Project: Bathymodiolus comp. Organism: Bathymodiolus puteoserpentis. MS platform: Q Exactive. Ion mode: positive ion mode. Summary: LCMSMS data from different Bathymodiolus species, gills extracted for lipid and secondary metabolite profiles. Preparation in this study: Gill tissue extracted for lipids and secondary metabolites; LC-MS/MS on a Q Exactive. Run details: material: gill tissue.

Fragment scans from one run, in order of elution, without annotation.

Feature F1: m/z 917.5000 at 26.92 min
ProductMz | 259.2068 | 275.2012 | 277.2159 | 278.2211 | 299.1952 | 321.1446 | 323.1956 | 324.1996 | 325.1341 | 327.1325 | 339.1311 | 341.1299 | 342.1496 | 343.1444 | 344.1455 | 345.1414 | 346.1444 | 662.2818 | 663.2767 | 664.2789 | 681.2910 | 917.5038
Int. | 9 | 7 | 17 | 4 | 15 | 7 | 95 | 8 | 13 | 10 | 8 | 15 | 10 | 53 | 23 | 64 | 19 | 13 | 28 | 4 | 7 | 100

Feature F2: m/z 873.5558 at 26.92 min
ProductMz | 299.1956 | 300.1991 | 301.2021 | 341.1442 | 343.1419 | 873.5621
Int. | 100 | 20 | 3 | 2 | 3 | 17

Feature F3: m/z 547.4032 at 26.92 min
ProductMz | 104.1074 | 184.0735 | 293.1783 | 294.1812 | 311.1893 | 312.1927 | 329.1998 | 330.2027
Int. | 1 | 5 | 25 | 2 | 100 | 8 | 21 | 2

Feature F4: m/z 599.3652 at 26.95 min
ProductMz | 59.0499 | 69.0705 | 147.0803 | 147.1166 | 161.0966 | 163.1479 | 175.1487 | 179.1071 | 193.1224 | 207.1380 | 217.1953 | 241.1952 | 259.2063 | 277.2162 | 278.2202 | 323.1945 | 326.1348 | 327.1305 | 343.1430 | 344.1444 | 345.1413 | 346.1450
Int. | 3 | 2 | 2 | 2 | 2 | 2 | 5 | 2 | 4 | 2 | 3 | 5 | 9 | 26 | 6 | 8 | 2 | 13 | 16 | 30 | 100 | 8

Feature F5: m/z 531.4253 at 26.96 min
ProductMz | 168.0784 | 277.1982 | 278.1992 | 295.2116 | 296.2138 | 313.2222 | 314.2245 | 327.2381 | 331.2327 | 332.2351 | 343.1428 | 345.1398
Int. | 1 | 8 | 1 | 56 | 6 | 100 | 12 | 1 | 35 | 4 | 1 | 1

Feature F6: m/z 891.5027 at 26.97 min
ProductMz | 217.1946 | 235.2057 | 251.2003 | 315.1297 | 316.1334 | 317.1272 | 317.1461 | 318.1301 | 319.1306 | 319.1369 | 320.1436 | 321.1407 | 333.1409 | 335.1545 | 337.1512 | 339.1533 | 636.2834 | 637.2791 | 638.2832 | 654.2939 | 655.2900 | 891.5059
Int. | 2 | 2 | 3 | 12 | 3 | 8 | 5 | 4 | 7 | 6 | 3 | 6 | 3 | 3 | 3 | 2 | 3 | 12 | 2 | 3 | 10 | 100

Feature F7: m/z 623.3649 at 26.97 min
ProductMz | 67.0548 | 81.0704 | 86.0969 | 93.0702 | 104.1074 | 107.0859 | 133.1013 | 147.0810 | 161.0960 | 175.1484 | 241.1959 | 259.2066 | 260.2090 | 277.2163 | 278.2203 | 311.1892 | 323.1959 | 327.1306 | 343.1426 | 344.1447 | 345.1411 | 346.1453
Int. | 3 | 5 | 2 | 2 | 14 | 2 | 3 | 2 | 3 | 6 | 5 | 8 | 2 | 23 | 5 | 17 | 14 | 12 | 9 | 25 | 100 | 9

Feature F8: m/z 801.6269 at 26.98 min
ProductMz | 293.1781 | 294.1826 | 311.1892 | 312.1924 | 329.1998 | 330.2022
Int. | 21 | 1 | 100 | 7 | 23 | 1

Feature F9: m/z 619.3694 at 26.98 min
ProductMz | 59.0499 | 81.0704 | 93.0704 | 104.1072 | 109.1013 | 133.1014 | 147.0806 | 161.0966 | 175.1488 | 193.1224 | 207.1381 | 213.0258 | 217.1956 | 241.1937 | 259.2061 | 277.2161 | 311.1909 | 323.1345 | 339.1291 | 341.1453 | 342.1497 | 359.1546
Int. | 1 | 3 | 3 | 6 | 1 | 1 | 1 | 1 | 3 | 4 | 2 | 2 | 1 | 2 | 7 | 19 | 1 | 13 | 5 | 100 | 10 | 2

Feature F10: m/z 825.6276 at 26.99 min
ProductMz | 69.0708 | 217.1956 | 235.2061 | 311.1897 | 315.1292 | 317.1450 | 317.1794 | 318.1487 | 318.1826 | 335.1547 | 335.1900 | 336.1580 | 336.1933 | 353.2021
Int. | 1 | 6 | 5 | 2 | 13 | 53 | 100 | 4 | 8 | 30 | 78 | 2 | 6 | 1

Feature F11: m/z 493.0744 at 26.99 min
ProductMz | 95.0859 | 217.1952 | 235.2057 | 251.2015 | 257.0383 | 311.1893 | 315.1298 | 316.1328 | 317.1467 | 318.1553 | 319.1403 | 320.1446 | 321.1412 | 335.1564 | 336.1592 | 337.1555 | 338.1551 | 339.1514 | 413.2289 | 413.3238 | 414.3276 | 493.0767
Int. | 5 | 12 | 12 | 5 | 8 | 5 | 22 | 5 | 68 | 7 | 24 | 12 | 35 | 36 | 6 | 10 | 6 | 14 | 5 | 100 | 6 | 18

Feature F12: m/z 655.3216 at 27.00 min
ProductMz | 57.0706 | 89.0600 | 101.0599 | 104.1076 | 293.1782 | 299.1955 | 300.2012 | 309.1748 | 311.1892 | 312.1941 | 315.1294 | 317.1472 | 329.2000 | 329.2363 | 333.1429 | 335.1570 | 609.3257 | 611.3323 | 612.3322 | 614.8910 | 627.3239 | 655.3219
Int. | 2 | 2 | 2 | 2 | 21 | 15 | 2 | 4 | 100 | 7 | 4 | 15 | 22 | 1 | 1 | 5 | 2 | 12 | 2 | 2 | 9 | 77

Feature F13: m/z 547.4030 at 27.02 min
ProductMz | 66.9370 | 104.1074 | 184.0734 | 293.1782 | 294.1816 | 311.1891 | 312.1926 | 329.1997 | 330.2046
Int. | 2 | 1 | 13 | 26 | 2 | 100 | 7 | 20 | 2

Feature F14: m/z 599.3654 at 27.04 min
ProductMz | 59.0499 | 81.0705 | 93.0703 | 161.0960 | 165.0914 | 175.1490 | 179.1066 | 193.1226 | 207.1379 | 217.0214 | 217.1954 | 241.1951 | 259.2060 | 277.2161 | 278.2193 | 323.1954 | 326.1328 | 327.1306 | 343.1434 | 344.1442 | 345.1411 | 346.1452
Int. | 9 | 5 | 4 | 4 | 4 | 7 | 4 | 5 | 4 | 4 | 4 | 3 | 10 | 26 | 7 | 9 | 5 | 14 | 14 | 31 | 100 | 8

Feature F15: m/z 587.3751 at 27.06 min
ProductMz | 55.9352 | 59.0499 | 81.0705 | 83.0861 | 86.0969 | 89.0604 | 104.1075 | 220.0192 | 230.0747 | 301.2021 | 311.1895 | 315.1321 | 317.1463 | 319.2114 | 327.1607 | 331.1340 | 332.1497 | 333.1509 | 334.1545 | 337.2231 | 351.1609 | 532.2397
Int. | 1 | 3 | 1 | 1 | 3 | 1 | 7 | 1 | 1 | 2 | 4 | 3 | 2 | 10 | 2 | 5 | 5 | 100 | 11 | 2 | 5 | 1

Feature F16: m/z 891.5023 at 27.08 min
ProductMz | 104.1073 | 251.2007 | 315.1299 | 316.1324 | 317.1275 | 317.1452 | 318.1238 | 319.1295 | 320.1455 | 321.1411 | 333.1404 | 335.1559 | 337.1473 | 339.1514 | 619.2736 | 636.2852 | 637.2785 | 638.2840 | 654.2958 | 655.2902 | 656.2927 | 891.5057
Int. | 2 | 4 | 14 | 3 | 8 | 5 | 3 | 8 | 3 | 5 | 2 | 2 | 2 | 2 | 2 | 4 | 13 | 2 | 4 | 11 | 2 | 100

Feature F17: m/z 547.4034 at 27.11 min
ProductMz | 67.0217 | 86.0968 | 104.1075 | 184.0734 | 293.1780 | 294.1821 | 311.1892 | 312.1924 | 329.1999
Int. | 2 | 2 | 2 | 60 | 25 | 2 | 100 | 7 | 18

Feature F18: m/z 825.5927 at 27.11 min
ProductMz | 69.0709 | 97.1017 | 98.0152 | 104.1075 | 179.1430 | 217.1944 | 235.2059 | 284.8303 | 315.1300 | 317.1451 | 317.1794 | 318.1822 | 319.1230 | 333.1401 | 335.1549 | 335.1898 | 336.1581 | 505.5522 | 531.6821 | 647.5247 | 789.7211
Int. | 2 | 2 | 2 | 9 | 2 | 6 | 10 | 2 | 21 | 91 | 100 | 7 | 2 | 3 | 52 | 70 | 2 | 2 | 2 | 2 | 2

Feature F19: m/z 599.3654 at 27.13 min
ProductMz | 59.0500 | 69.0706 | 81.0706 | 105.0703 | 163.1488 | 165.0912 | 175.1490 | 193.1228 | 207.1387 | 217.1963 | 241.1954 | 259.2066 | 277.2162 | 278.2207 | 321.1426 | 323.1953 | 326.1320 | 327.1306 | 343.1428 | 344.1442 | 345.1413 | 346.1440
Int. | 11 | 3 | 5 | 3 | 2 | 3 | 5 | 5 | 5 | 5 | 5 | 11 | 24 | 7 | 5 | 7 | 4 | 14 | 14 | 27 | 100 | 10

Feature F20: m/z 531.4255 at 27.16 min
ProductMz | 104.1074 | 277.1989 | 295.2116 | 296.2135 | 313.2221 | 314.2245 | 327.2375 | 331.2327 | 332.2350 | 345.1388
Int. | 1 | 9 | 59 | 7 | 100 | 13 | 1 | 42 | 5 | 1

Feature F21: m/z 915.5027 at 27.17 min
ProductMz | 104.1073 | 257.1898 | 259.2065 | 275.2008 | 277.2151 | 323.1354 | 325.1332 | 327.1318 | 339.1287 | 340.1329 | 341.1489 | 342.1523 | 343.1446 | 344.1456 | 345.1412 | 359.1380 | 579.7938 | 660.2847 | 661.2780 | 662.2850 | 679.2944 | 915.5050
Int. | 5 | 3 | 9 | 5 | 20 | 11 | 10 | 5 | 22 | 4 | 59 | 17 | 49 | 22 | 42 | 4 | 3 | 8 | 31 | 5 | 10 | 100

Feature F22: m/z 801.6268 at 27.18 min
ProductMz | 293.1781 | 294.1808 | 311.1892 | 312.1924 | 325.2041 | 329.1998 | 330.2030
Int. | 24 | 2 | 100 | 7 | 1 | 19 | 1

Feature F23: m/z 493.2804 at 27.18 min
ProductMz | 69.0705 | 97.1020 | 104.1073 | 184.0734 | 217.1951 | 235.2060 | 251.2011 | 257.0382 | 315.1304 | 317.1488 | 318.1537 | 319.1425 | 320.1428 | 321.1414 | 333.1388 | 335.1568 | 337.1553 | 339.1512 | 413.2286 | 413.3236 | 414.3263 | 475.0638
Int. | 4 | 4 | 13 | 12 | 9 | 8 | 5 | 6 | 18 | 33 | 6 | 14 | 5 | 18 | 4 | 20 | 9 | 8 | 5 | 100 | 10 | 4

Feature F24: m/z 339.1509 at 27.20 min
ProductMz | 55.9352 | 69.0705 | 83.0860 | 90.9482 | 95.0860 | 97.1017 | 111.1176 | 135.1168 | 210.0336 | 217.1955 | 224.0507 | 235.2062 | 293.1779 | 294.1826 | 311.1891 | 312.1938 | 319.1249 | 321.1408 | 325.1669 | 329.1994 | 330.2044 | 339.1514
Int. | 2 | 1 | 3 | 1 | 1 | 2 | 1 | 1 | 1 | 5 | 1 | 3 | 23 | 3 | 100 | 7 | 6 | 6 | 4 | 17 | 1 | 1

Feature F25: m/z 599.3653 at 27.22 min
ProductMz | 59.0499 | 81.0702 | 104.1073 | 149.1324 | 165.0913 | 175.1121 | 175.1483 | 193.1226 | 207.1388 | 217.1950 | 241.1954 | 259.2058 | 277.2161 | 278.2191 | 299.1946 | 323.1956 | 326.1346 | 327.1306 | 343.1434 | 344.1445 | 345.1411 | 346.1456
Int. | 18 | 5 | 4 | 4 | 5 | 3 | 6 | 4 | 4 | 4 | 2 | 10 | 25 | 6 | 4 | 12 | 4 | 15 | 14 | 31 | 100 | 8

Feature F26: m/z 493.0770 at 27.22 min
ProductMz | 57.0706 | 66.9579 | 97.1017 | 104.1075 | 217.1953 | 235.2058 | 251.2011 | 257.0380 | 311.1888 | 315.1297 | 317.1480 | 318.1487 | 319.1416 | 320.1451 | 321.1409 | 335.1565 | 337.1540 | 339.1513 | 413.3236 | 414.3274 | 475.0673 | 493.0760
Int. | 5 | 9 | 5 | 5 | 8 | 9 | 6 | 6 | 5 | 22 | 45 | 6 | 16 | 7 | 22 | 25 | 10 | 10 | 100 | 5 | 6 | 26

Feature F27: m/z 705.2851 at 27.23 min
ProductMz | 57.0705 | 89.0604 | 99.1030 | 104.1075 | 185.7960 | 207.1383 | 259.2052 | 275.1997 | 277.2164 | 319.1397 | 323.1361 | 325.1332 | 338.6778 | 339.1309 | 340.1306 | 341.1463 | 342.1484 | 343.1418 | 343.1802 | 705.2865
Int. | 3 | 4 | 3 | 15 | 3 | 4 | 7 | 4 | 27 | 4 | 13 | 13 | 4 | 18 | 4 | 100 | 19 | 89 | 5 | 19

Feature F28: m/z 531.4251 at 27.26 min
ProductMz | 86.0969 | 277.1987 | 293.1972 | 295.2115 | 296.2138 | 313.2220 | 314.2243 | 327.2373 | 331.2326 | 332.2354
Int. | 2 | 9 | 1 | 59 | 7 | 100 | 12 | 2 | 44 | 5

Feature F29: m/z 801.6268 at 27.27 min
ProductMz | 293.1781 | 294.1826 | 311.1892 | 312.1926 | 329.1995 | 330.2039
Int. | 26 | 2 | 100 | 7 | 17 | 1

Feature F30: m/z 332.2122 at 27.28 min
ProductMz | 57.0706 | 69.0704 | 71.0859 | 83.0864 | 86.0968 | 95.0858 | 97.1014 | 98.9845 | 176.9886 | 242.8644 | 258.8771 | 259.8770 | 260.8747 | 268.2636 | 269.2666 | 270.2699 | 271.2723 | 286.8538 | 303.8672 | 304.8646 | 319.2115 | 332.2124
Int. | 4 | 2 | 3 | 3 | 2 | 2 | 2 | 42 | 4 | 2 | 2 | 5 | 18 | 8 | 21 | 65 | 6 | 6 | 8 | 21 | 7 | 100

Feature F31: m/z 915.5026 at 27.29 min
ProductMz | 104.1074 | 241.1968 | 259.2056 | 275.2017 | 277.2164 | 299.1959 | 315.1281 | 323.1330 | 325.1324 | 327.1312 | 339.1266 | 341.1474 | 342.1477 | 343.1428 | 344.1453 | 345.1414 | 359.1361 | 660.2822 | 661.2791 | 679.2916 | 761.2048 | 915.5059
Int. | 12 | 4 | 6 | 6 | 18 | 5 | 5 | 14 | 4 | 5 | 23 | 65 | 12 | 43 | 20 | 37 | 4 | 16 | 36 | 4 | 4 | 100

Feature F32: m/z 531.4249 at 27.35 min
ProductMz | 86.0970 | 104.1072 | 168.0782 | 277.1989 | 295.2115 | 296.2140 | 313.2220 | 314.2244 | 317.1443 | 327.2375 | 331.2326 | 332.2348 | 343.1401 | 375.1870 | 473.2661
Int. | 2 | 2 | 2 | 8 | 57 | 6 | 100 | 11 | 1 | 1 | 43 | 5 | 1 | 3 | 2

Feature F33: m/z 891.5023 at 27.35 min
ProductMz | 104.1074 | 233.1906 | 251.2004 | 315.1294 | 316.1337 | 317.1278 | 318.1264 | 319.1293 | 321.1402 | 333.1397 | 337.1502 | 339.1531 | 403.0802 | 551.3464 | 619.2647 | 635.2790 | 636.2834 | 637.2798 | 638.2844 | 654.2957 | 655.2900 | 891.5048
Int. | 3 | 2 | 4 | 14 | 2 | 8 | 4 | 7 | 4 | 3 | 3 | 2 | 2 | 2 | 3 | 2 | 5 | 15 | 3 | 4 | 13 | 100

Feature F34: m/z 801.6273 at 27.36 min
ProductMz | 293.1780 | 294.1818 | 311.1890 | 312.1939 | 329.1995
Int. | 26 | 2 | 100 | 7 | 18

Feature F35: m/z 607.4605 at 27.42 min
ProductMz | 69.0704 | 98.9756 | 104.1070 | 111.1170 | 116.9860 | 279.2003 | 293.1770 | 297.2103 | 311.1891 | 315.2214 | 321.1401 | 329.1994 | 335.2248 | 337.2694 | 353.2360 | 354.2388 | 371.2469 | 607.4590
Int. | 2 | 2 | 3 | 2 | 2 | 2 | 3 | 16 | 13 | 5 | 2 | 2 | 3 | 1 | 100 | 10 | 10 | 4

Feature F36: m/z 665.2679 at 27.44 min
ProductMz | 90.9771 | 104.1071 | 148.0130 | 272.9827 | 274.9795 | 299.1964 | 300.1999 | 311.1905 | 317.1455 | 327.1621 | 337.2709 | 338.2733 | 341.1429 | 348.9915 | 350.9875 | 413.6609 | 415.0860 | 524.4940 | 540.4771 | 551.3605 | 585.3329 | 633.2946
Int. | 10 | 3 | 3 | 12 | 13 | 11 | 3 | 2 | 3 | 11 | 100 | 16 | 3 | 4 | 50 | 2 | 2 | 2 | 3 | 3 | 5 | 10

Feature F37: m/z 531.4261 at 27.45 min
ProductMz | 86.0970 | 104.1073 | 168.0780 | 277.1975 | 287.1715 | 295.2115 | 296.2131 | 303.1655 | 313.2220 | 314.2245 | 317.1477 | 331.2328 | 332.2355 | 341.1474 | 343.1414 | 345.1398 | 345.1765 | 375.1870 | 376.1894 | 377.2022 | 439.1147 | 473.2640
Int. | 4 | 12 | 2 | 6 | 3 | 54 | 6 | 2 | 100 | 10 | 3 | 41 | 5 | 2 | 3 | 2 | 4 | 58 | 8 | 2 | 2 | 13

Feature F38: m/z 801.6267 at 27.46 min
ProductMz | 104.1072 | 293.1783 | 294.1804 | 311.1892 | 312.1930 | 329.1989
Int. | 5 | 24 | 1 | 100 | 6 | 16

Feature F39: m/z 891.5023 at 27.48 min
ProductMz | 104.1075 | 251.2016 | 315.1302 | 316.1336 | 317.1273 | 317.1517 | 318.1310 | 319.1288 | 321.1421 | 333.1407 | 337.1508 | 403.0799 | 546.7666 | 547.2676 | 555.3397 | 619.2726 | 636.2849 | 637.2816 | 638.2836 | 654.2971 | 655.2892 | 891.5058
Int. | 5 | 5 | 14 | 2 | 8 | 4 | 5 | 8 | 3 | 2 | 2 | 2 | 2 | 2 | 2 | 5 | 3 | 15 | 6 | 2 | 14 | 100

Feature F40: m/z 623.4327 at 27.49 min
ProductMz | 67.0304 | 69.0706 | 72.9375 | 104.1073 | 151.9775 | 184.0736 | 294.1630 | 295.1709 | 309.2037 | 311.1900 | 313.1822 | 321.0837 | 327.1619 | 328.1635 | 337.2712 | 345.1397 | 367.1925 | 368.2105 | 369.2085 | 370.2114 | 465.7149 | 623.4305
Int. | 6 | 1 | 1 | 10 | 1 | 1 | 3 | 2 | 14 | 3 | 9 | 3 | 5 | 1 | 8 | 6 | 7 | 1 | 100 | 9 | 1 | 7

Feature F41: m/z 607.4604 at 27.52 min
ProductMz | 69.0706 | 89.0601 | 104.1073 | 111.1169 | 133.0856 | 293.1767 | 297.2099 | 311.1891 | 315.2198 | 321.1407 | 329.2001 | 353.2361 | 354.2400 | 371.2462 | 379.1990 | 607.4598
Int. | 1 | 2 | 5 | 1 | 1 | 3 | 15 | 12 | 5 | 2 | 3 | 100 | 9 | 10 | 1 | 5

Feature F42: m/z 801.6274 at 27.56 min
ProductMz | 86.0968 | 104.1073 | 105.1105 | 248.1350 | 292.2913 | 293.1778 | 311.1890 | 312.1911 | 315.1320 | 329.1992 | 464.3523 | 465.3519 | 527.1310 | 546.2520 | 553.7667 | 573.6591 | 598.5429 | 749.2995
Int. | 4 | 52 | 3 | 2 | 2 | 29 | 100 | 3 | 2 | 20 | 7 | 3 | 2 | 2 | 2 | 2 | 2 | 2

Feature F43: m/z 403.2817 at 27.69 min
ProductMz | 57.0706 | 104.1070 | 184.0743 | 253.8355 | 315.1301 | 324.0181 | 403.2827
Int. | 3 | 2 | 2 | 1 | 2 | 2 | 100

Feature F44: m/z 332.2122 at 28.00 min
ProductMz | 57.0707 | 71.0860 | 98.9846 | 174.9395 | 176.9895 | 180.8638 | 210.0563 | 242.8642 | 258.8766 | 259.8778 | 260.8747 | 268.2635 | 269.2668 | 270.2699 | 271.2732 | 285.8566 | 286.8542 | 302.8665 | 303.8675 | 304.8645 | 319.2118 | 332.2123
Int. | 3 | 2 | 36 | 2 | 3 | 2 | 2 | 4 | 4 | 10 | 31 | 8 | 19 | 69 | 7 | 3 | 10 | 4 | 12 | 38 | 3 | 100

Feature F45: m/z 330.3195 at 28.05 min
ProductMz | 85.0891 | 98.9846 | 176.9894 | 240.8656 | 257.8800 | 258.8770 | 268.2633 | 269.2666 | 270.2698 | 284.8559 | 301.8707 | 302.8667 | 330.3185
Int. | 1 | 16 | 1 | 1 | 1 | 7 | 100 | 72 | 3 | 3 | 2 | 8 | 2

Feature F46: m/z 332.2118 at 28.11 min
ProductMz | 57.0705 | 67.0445 | 71.0860 | 98.9845 | 174.9393 | 176.9891 | 241.8666 | 242.8638 | 258.8770 | 259.8771 | 260.8747 | 268.2635 | 269.2665 | 270.2697 | 271.2726 | 285.8570 | 286.8537 | 302.8660 | 303.8675 | 304.8644 | 319.2120 | 332.2122
Int. | 2 | 2 | 2 | 35 | 2 | 3 | 2 | 5 | 3 | 10 | 32 | 8 | 19 | 70 | 7 | 4 | 10 | 3 | 14 | 36 | 3 | 100

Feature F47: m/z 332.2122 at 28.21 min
ProductMz | 57.0707 | 71.0861 | 95.0858 | 98.9845 | 174.9392 | 176.9893 | 180.8637 | 242.8639 | 258.8776 | 259.8776 | 260.8746 | 268.2637 | 269.2666 | 270.2698 | 271.2730 | 285.8566 | 286.8536 | 302.8668 | 303.8674 | 304.8646 | 319.2108 | 332.2124
Int. | 4 | 2 | 2 | 32 | 2 | 3 | 2 | 4 | 4 | 9 | 29 | 7 | 19 | 65 | 6 | 4 | 10 | 3 | 13 | 32 | 4 | 100

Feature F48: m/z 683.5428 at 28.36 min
ProductMz | 62.0274 | 89.0602 | 315.1306 | 317.1472 | 321.1423 | 352.9852 | 353.2663 | 354.2701 | 359.0309
Int. | 2 | 3 | 3 | 3 | 4 | 15 | 100 | 5 | 4

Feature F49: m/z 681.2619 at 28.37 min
ProductMz | 89.0599 | 203.0069 | 240.2437 | 272.9819 | 274.9797 | 315.1321 | 317.1468 | 317.1798 | 319.1430 | 348.9904 | 350.9861 | 353.2669
Int. | 8 | 7 | 5 | 10 | 26 | 8 | 11 | 7 | 27 | 9 | 100 | 27

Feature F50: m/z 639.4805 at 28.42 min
ProductMz | 59.0499 | 90.9765 | 101.0598 | 104.1077 | 113.0594 | 259.2324 | 309.1509 | 309.2037 | 313.2744 | 327.1626 | 353.2657 | 480.5244 | 557.3901
Int. | 6 | 5 | 5 | 6 | 4 | 4 | 7 | 100 | 15 | 21 | 5 | 4 | 5

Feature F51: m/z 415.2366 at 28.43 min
ProductMz | 57.0707 | 59.0497 | 66.8931 | 89.0600 | 123.0241 | 131.0016 | 149.0118 | 177.0069 | 295.1927 | 313.2047 | 314.2084 | 315.1398 | 331.2152 | 332.2188 | 339.2195 | 349.2264 | 369.2339 | 387.2433 | 415.2324
Int. | 1 | 2 | 3 | 4 | 2 | 3 | 4 | 3 | 17 | 100 | 9 | 3 | 86 | 7 | 2 | 3 | 5 | 2 | 3

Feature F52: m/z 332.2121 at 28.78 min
ProductMz | 57.0706 | 71.0861 | 83.0859 | 85.1016 | 95.0860 | 98.9846 | 176.9892 | 180.8640 | 242.8640 | 258.8766 | 259.8779 | 260.8750 | 268.2632 | 269.2668 | 270.2698 | 271.2728 | 285.8564 | 286.8538 | 302.8664 | 303.8675 | 304.8647 | 332.2124
Int. | 4 | 3 | 2 | 2 | 3 | 30 | 3 | 2 | 5 | 3 | 9 | 29 | 8 | 18 | 66 | 5 | 3 | 10 | 3 | 11 | 32 | 100

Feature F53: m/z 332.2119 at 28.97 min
ProductMz | 57.0705 | 71.0860 | 95.0859 | 98.9846 | 176.9887 | 180.8637 | 242.8638 | 258.8778 | 259.8776 | 260.8748 | 268.2630 | 269.2668 | 270.2699 | 271.2729 | 285.8560 | 286.8540 | 302.8684 | 303.8677 | 304.8647 | 332.2124
Int. | 3 | 2 | 2 | 28 | 2 | 2 | 4 | 4 | 10 | 29 | 6 | 16 | 62 | 6 | 4 | 9 | 2 | 12 | 34 | 100

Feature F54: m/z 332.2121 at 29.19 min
ProductMz | 57.0705 | 95.0860 | 98.9846 | 176.9892 | 180.8639 | 241.8673 | 242.8637 | 258.8772 | 259.8775 | 260.8749 | 268.2637 | 269.2670 | 270.2700 | 271.2730 | 285.8560 | 286.8541 | 302.8669 | 303.8679 | 304.8648 | 332.2125
Int. | 2 | 2 | 27 | 3 | 2 | 2 | 5 | 4 | 9 | 33 | 8 | 17 | 63 | 6 | 3 | 11 | 3 | 12 | 39 | 100

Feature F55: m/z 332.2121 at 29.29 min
ProductMz | 57.0706 | 81.0704 | 91.0546 | 95.0859 | 98.9846 | 176.9896 | 180.8645 | 241.8671 | 242.8640 | 258.8775 | 259.8775 | 260.8748 | 268.2635 | 269.2667 | 270.2699 | 271.2729 | 285.8570 | 286.8539 | 302.8681 | 303.8674 | 304.8646 | 332.2124
Int. | 2 | 2 | 2 | 2 | 29 | 3 | 2 | 2 | 5 | 4 | 10 | 33 | 8 | 19 | 64 | 7 | 4 | 12 | 2 | 14 | 38 | 100

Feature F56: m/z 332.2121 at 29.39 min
ProductMz | 81.0705 | 86.0969 | 98.9846 | 104.1072 | 176.9893 | 180.8631 | 184.0735 | 240.1007 | 242.8645 | 258.8779 | 259.8779 | 260.8748 | 268.2637 | 269.2668 | 270.2698 | 271.2727 | 285.8558 | 286.8540 | 302.8664 | 303.8676 | 304.8645 | 332.2123
Int. | 2 | 4 | 28 | 3 | 3 | 2 | 3 | 3 | 5 | 3 | 11 | 34 | 6 | 16 | 66 | 5 | 3 | 13 | 3 | 13 | 42 | 100

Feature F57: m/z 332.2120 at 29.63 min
ProductMz | 66.8816 | 86.0970 | 91.0546 | 98.9846 | 104.1073 | 180.8632 | 184.0737 | 240.1003 | 242.8638 | 258.8771 | 259.8773 | 260.8748 | 268.2632 | 269.2669 | 270.2700 | 271.2720 | 285.8569 | 286.8538 | 302.8658 | 303.8675 | 304.8646 | 332.2125
Int. | 4 | 4 | 3 | 29 | 3 | 3 | 3 | 4 | 5 | 4 | 10 | 35 | 8 | 18 | 67 | 6 | 4 | 11 | 3 | 15 | 42 | 100

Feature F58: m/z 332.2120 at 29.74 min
ProductMz | 57.0706 | 86.0970 | 91.0544 | 95.0862 | 98.9846 | 176.9889 | 180.8634 | 184.0734 | 242.8640 | 258.8777 | 259.8777 | 260.8748 | 268.2636 | 269.2670 | 270.2698 | 271.2730 | 285.8572 | 286.8538 | 302.8670 | 303.8673 | 304.8646 | 332.2124
Int. | 3 | 3 | 2 | 3 | 29 | 3 | 2 | 3 | 5 | 4 | 10 | 36 | 7 | 18 | 65 | 7 | 4 | 13 | 4 | 14 | 41 | 100

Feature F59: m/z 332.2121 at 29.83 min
ProductMz | 67.0205 | 98.9846 | 104.1074 | 174.9390 | 176.9888 | 180.8640 | 184.0730 | 240.0997 | 242.8639 | 258.8768 | 259.8775 | 260.8748 | 268.2635 | 269.2666 | 270.2699 | 271.2721 | 285.8556 | 286.8539 | 302.8669 | 303.8678 | 304.8646 | 332.2124
Int. | 2 | 32 | 2 | 2 | 3 | 2 | 2 | 2 | 5 | 5 | 11 | 37 | 7 | 18 | 67 | 7 | 4 | 12 | 2 | 14 | 41 | 100

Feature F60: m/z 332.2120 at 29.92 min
ProductMz | 57.0706 | 91.0545 | 95.0859 | 98.9846 | 174.9394 | 176.9884 | 180.8638 | 240.1000 | 242.8636 | 258.8776 | 259.8777 | 260.8747 | 268.2636 | 269.2666 | 270.2697 | 271.2722 | 285.8557 | 286.8537 | 302.8673 | 303.8673 | 304.8644 | 332.2123
Int. | 2 | 2 | 2 | 31 | 2 | 3 | 2 | 2 | 4 | 3 | 11 | 31 | 8 | 19 | 65 | 6 | 4 | 12 | 3 | 15 | 39 | 100

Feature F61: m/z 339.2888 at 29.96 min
ProductMz | 55.0550 | 57.0343 | 57.0707 | 67.0549 | 69.0705 | 71.0861 | 81.0704 | 83.0861 | 95.0860 | 97.1016 | 107.0858 | 109.1014 | 111.1173 | 121.1014 | 135.1168 | 149.1324 | 247.2420 | 265.2529 | 270.8766 | 293.1782 | 311.1886 | 339.2879
Int. | 18 | 17 | 32 | 22 | 50 | 18 | 41 | 54 | 61 | 39 | 13 | 34 | 16 | 30 | 31 | 16 | 12 | 21 | 12 | 15 | 63 | 100

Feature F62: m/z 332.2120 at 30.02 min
ProductMz | 81.0702 | 91.0545 | 95.0857 | 98.9846 | 174.9393 | 176.9892 | 180.8643 | 241.8667 | 242.8640 | 258.8770 | 259.8780 | 260.8748 | 268.2638 | 269.2668 | 270.2699 | 271.2723 | 285.8561 | 286.8540 | 302.8670 | 303.8675 | 304.8646 | 332.2125
Int. | 2 | 2 | 2 | 25 | 2 | 2 | 2 | 2 | 5 | 4 | 11 | 32 | 7 | 18 | 65 | 6 | 4 | 12 | 2 | 13 | 38 | 100

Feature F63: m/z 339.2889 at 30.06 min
ProductMz | 55.0551 | 57.0343 | 57.0707 | 67.0550 | 69.0706 | 71.0862 | 81.0704 | 83.0861 | 95.0860 | 97.1016 | 107.0859 | 109.1016 | 111.1171 | 121.1013 | 123.1170 | 135.1169 | 149.1325 | 247.2417 | 265.2526 | 293.1773 | 311.1890 | 339.2879
Int. | 14 | 16 | 25 | 18 | 45 | 16 | 38 | 48 | 48 | 37 | 16 | 29 | 16 | 25 | 14 | 25 | 17 | 12 | 19 | 13 | 49 | 100
